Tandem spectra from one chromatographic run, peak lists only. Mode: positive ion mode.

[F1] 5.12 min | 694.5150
280.2661|17
448.7769|16
474.4624|75
492.4755|75
579.5327|199
610.3904|9
624.4100|8
654.4071|15
654.4307|14
664.9766|88
694.5146|1000

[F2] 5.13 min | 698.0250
514.4552|803
515.4612|212
638.4489|1000
639.4514|360
698.0220|184

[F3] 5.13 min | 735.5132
184.0727|222
185.0750|71
676.5384|158
677.5475|1000
697.5224|113
705.5046|72

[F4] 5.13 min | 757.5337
514.4584|74
638.4463|211
697.5234|979
757.5336|1000

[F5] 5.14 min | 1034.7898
514.4619|43
638.4446|183
697.5243|1000
1034.7886|642

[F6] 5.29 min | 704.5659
184.0729|221
185.0759|115
186.0769|75
187.0809|10
686.5605|17
701.5546|13
704.5674|1000

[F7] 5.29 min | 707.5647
184.0717|9
494.4778|11
500.4741|10
518.4944|12
524.5030|130
648.4924|210
705.2798|9
707.5646|1000

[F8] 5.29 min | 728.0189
184.0715|44
469.2716|58
469.3005|10
500.4808|84
518.4839|78
668.4752|17
695.3898|9
695.4241|29
698.4843|117
708.5909|6
719.0135|6
728.0179|1000

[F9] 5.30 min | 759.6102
184.0730|249
701.5578|1000

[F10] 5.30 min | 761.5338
184.0729|238
185.0771|48
664.4675|40
702.5634|139
703.5621|1000
723.5383|117
731.5236|91

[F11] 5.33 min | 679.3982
59.0634|53
184.0728|100
185.0748|24
186.0775|7
621.3415|38
679.3885|1000

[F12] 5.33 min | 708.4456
88.1133|89
494.4928|10
525.5042|29
621.3455|249
649.4935|45
708.4387|1000

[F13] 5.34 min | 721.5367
100.1122|47
621.3455|220
622.3478|1000
721.5328|218

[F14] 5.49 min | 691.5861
184.0728|1000
185.0757|336
186.0766|156
673.5490|51

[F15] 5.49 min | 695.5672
482.5025|12
488.4756|17
512.4984|124
580.5338|142
636.4934|229
695.5632|1000

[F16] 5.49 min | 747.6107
184.0728|276
689.5567|1000
747.6039|305

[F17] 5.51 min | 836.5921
184.0720|144
651.5320|53
778.5347|1000
836.5832|408

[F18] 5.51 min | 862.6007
184.0728|91
585.5243|44
777.5138|68
804.5495|1000
845.5389|48
862.5941|291

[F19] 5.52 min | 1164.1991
125.0596|36
183.1004|109
184.1126|12
203.1242|14
229.1405|78
247.1503|59
264.1888|23
401.2273|24
429.2456|21
465.2540|18
465.2847|23
493.2994|18
711.5356|25
712.5456|46
749.5406|12
772.5278|12
776.5077|34
777.5179|33
802.5224|46
803.5494|10
1049.6630|22
1164.1997|1000

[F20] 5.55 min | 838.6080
184.0725|135
753.5251|118
754.5280|43
755.5343|89
780.5506|1000
838.6149|359

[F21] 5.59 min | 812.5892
184.0721|152
754.5372|1000
812.5954|406

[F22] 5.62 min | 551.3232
327.0772|260
383.1416|346
439.2010|771
495.2644|689
551.3210|1000

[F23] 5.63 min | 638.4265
453.1218|59
509.1833|193
565.2449|155
621.3100|1000
638.4266|195

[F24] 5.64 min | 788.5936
184.0727|159
730.5382|1000
788.5899|397

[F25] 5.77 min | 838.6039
184.0723|106
780.5515|1000
838.6047|208

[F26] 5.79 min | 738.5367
184.0725|145
311.2581|24
597.4874|332
703.5776|21
738.5345|1000

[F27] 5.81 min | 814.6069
184.0732|128
756.5519|1000
814.6025|212

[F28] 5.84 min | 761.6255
184.0733|247
703.5740|1000
761.6199|190

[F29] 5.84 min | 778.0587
184.0726|697
185.0735|132
465.2329|96
542.4899|69
573.4562|143
573.4850|286
595.4423|291
595.4725|346
719.4523|569
725.5566|181
726.5527|201
727.5645|80
728.5604|40
756.5267|79
756.5543|569
757.5645|1000
758.5374|164
758.5587|185
758.5727|62

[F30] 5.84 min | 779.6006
146.9819|27
184.0726|405
574.4913|44
595.4755|35
596.4740|227
719.4592|20
720.4641|260
756.5594|48
777.1400|16
779.5992|1000

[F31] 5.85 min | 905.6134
627.5342|188
628.5378|1000
888.5653|197

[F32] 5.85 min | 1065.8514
184.0711|153
542.4891|52
666.4786|105
703.5713|1000
704.5596|62
725.5536|699
1065.8428|701

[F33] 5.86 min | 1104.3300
184.0732|107
666.4704|63
666.4914|80
703.5737|833
725.5581|1000
726.5563|161
727.5679|60
778.5314|59
779.5596|49
780.5328|59
780.5580|75
802.5403|198
1104.3308|894

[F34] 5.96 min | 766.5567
146.9823|104
184.0736|52
561.4880|218
583.4698|791
625.5090|90
707.4619|1000
708.5435|86
728.5152|40

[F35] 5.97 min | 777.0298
184.0731|1000
502.3288|41
504.3427|44
568.5031|64
619.4653|49
645.4839|48
666.4864|72
692.5074|73
725.5547|207
726.5429|41
743.4617|55
751.5679|270
756.5697|40
763.0436|76
774.1390|42

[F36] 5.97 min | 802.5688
184.0732|160
219.1746|105
619.4707|472
743.4615|522
744.5540|1000

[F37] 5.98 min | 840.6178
184.0738|118
782.5688|1000
840.6115|355

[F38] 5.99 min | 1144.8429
184.0734|135
692.4943|179
725.5560|163
726.5612|285
728.5073|493
728.5463|142
729.5214|231
729.5913|543
730.5906|122
751.5751|1000
752.5711|702
753.5710|176
756.5665|166
767.5503|125
778.5367|633
779.5298|211
779.5557|248
802.5381|256
804.5494|729
805.5737|128
806.5509|161
808.5743|172

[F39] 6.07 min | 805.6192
184.0726|214
621.4839|13
622.4863|51
706.5410|13
732.5526|26
745.4752|10
746.4797|61
782.5674|43
787.6058|10
805.6132|1000

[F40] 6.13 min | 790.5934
184.0728|543
649.5176|127
732.5519|1000

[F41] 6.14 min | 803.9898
184.0729|539
185.0755|64
621.4854|85
745.4729|78
782.5650|834
783.5717|1000
784.5751|471

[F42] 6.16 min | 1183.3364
184.0682|49
745.4840|90
767.5522|27
780.5281|41
780.5508|44
780.5739|89
782.5684|409
783.5522|60
783.5790|184
802.5101|42
804.5500|396
805.5527|42
806.5563|112
1183.3248|1000

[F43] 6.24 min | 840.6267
184.0733|113
782.5675|1000

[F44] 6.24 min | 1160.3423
184.0736|82
597.4794|55
721.4763|58
758.5656|644
780.5483|1000
781.5505|97
782.5643|366
804.5510|561
1160.3340|695

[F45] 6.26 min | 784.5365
124.9997|44
184.0726|1000
185.0757|440
186.0771|184
782.0641|68

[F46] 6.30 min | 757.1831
184.0715|1000
185.0799|173
575.4860|44
732.5455|49
754.5347|50
755.5402|50

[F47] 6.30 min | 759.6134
86.0977|45
124.9995|107
184.0721|1000
184.9600|46
185.0745|388
497.3405|45
757.1474|163

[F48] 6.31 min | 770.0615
184.0720|98
579.5322|130
580.5361|1000
581.5397|212
752.5505|65
758.5635|213
759.5687|218
770.0546|74

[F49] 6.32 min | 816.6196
184.0727|145
758.5674|1000
816.6100|321

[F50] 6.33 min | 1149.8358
184.0731|144
758.5681|1000
759.5693|591
760.5532|63
760.5829|54
780.5450|152
781.5486|243
782.5613|529
783.5683|170
808.5988|53
1149.8354|526

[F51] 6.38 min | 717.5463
184.0727|369
575.5016|87
576.5056|1000

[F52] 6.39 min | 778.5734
184.0728|154
579.5327|42
637.5174|252
778.5677|1000

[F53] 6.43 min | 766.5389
184.0732|101
339.2887|101
625.5161|1000
766.5432|791

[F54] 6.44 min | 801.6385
184.0730|203
185.0753|10
219.1741|39
463.3305|32
635.5055|8
747.4883|22
759.4764|8
759.5029|10
783.5716|9
783.6360|14
784.5218|11
784.5796|138
785.5904|14
796.5801|66
801.6436|1000

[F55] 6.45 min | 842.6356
184.0730|109
784.5818|1000
842.6341|205

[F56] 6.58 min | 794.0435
184.0724|1000
185.0754|144
652.5383|46
735.5704|139
784.5799|70
785.5865|92

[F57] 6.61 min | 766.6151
184.0722|1000
526.3267|81
625.5169|803
764.1248|50

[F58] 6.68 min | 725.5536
203.1792|50
266.2827|46
361.2733|704
362.2775|1000
364.2604|631
365.2636|520
484.2817|64
485.2838|97
583.5055|44
584.5102|587
707.5169|91

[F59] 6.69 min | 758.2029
184.0733|1000
185.0765|54

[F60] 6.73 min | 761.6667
86.0981|42
125.0001|100
184.0725|1000
184.9613|49
185.0749|413
497.3398|43
759.1545|163

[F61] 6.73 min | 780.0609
184.0728|276
478.3260|73
479.3336|24
504.3407|86
505.3480|40
577.5222|31
578.5228|25
639.5331|12
651.9390|33
760.5782|60
761.5816|33
780.0568|1000

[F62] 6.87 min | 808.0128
184.0725|388
185.0763|55
749.5047|50
786.5969|604
787.5992|1000
788.6001|436

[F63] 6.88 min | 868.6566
184.0721|111
810.5981|1000
868.6494|253

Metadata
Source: Homo sapiens
Treatment: peak exercise
Method: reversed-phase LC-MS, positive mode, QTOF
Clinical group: scleroderma, high risk, normal pulmonary pressures
Material: plasma
Project: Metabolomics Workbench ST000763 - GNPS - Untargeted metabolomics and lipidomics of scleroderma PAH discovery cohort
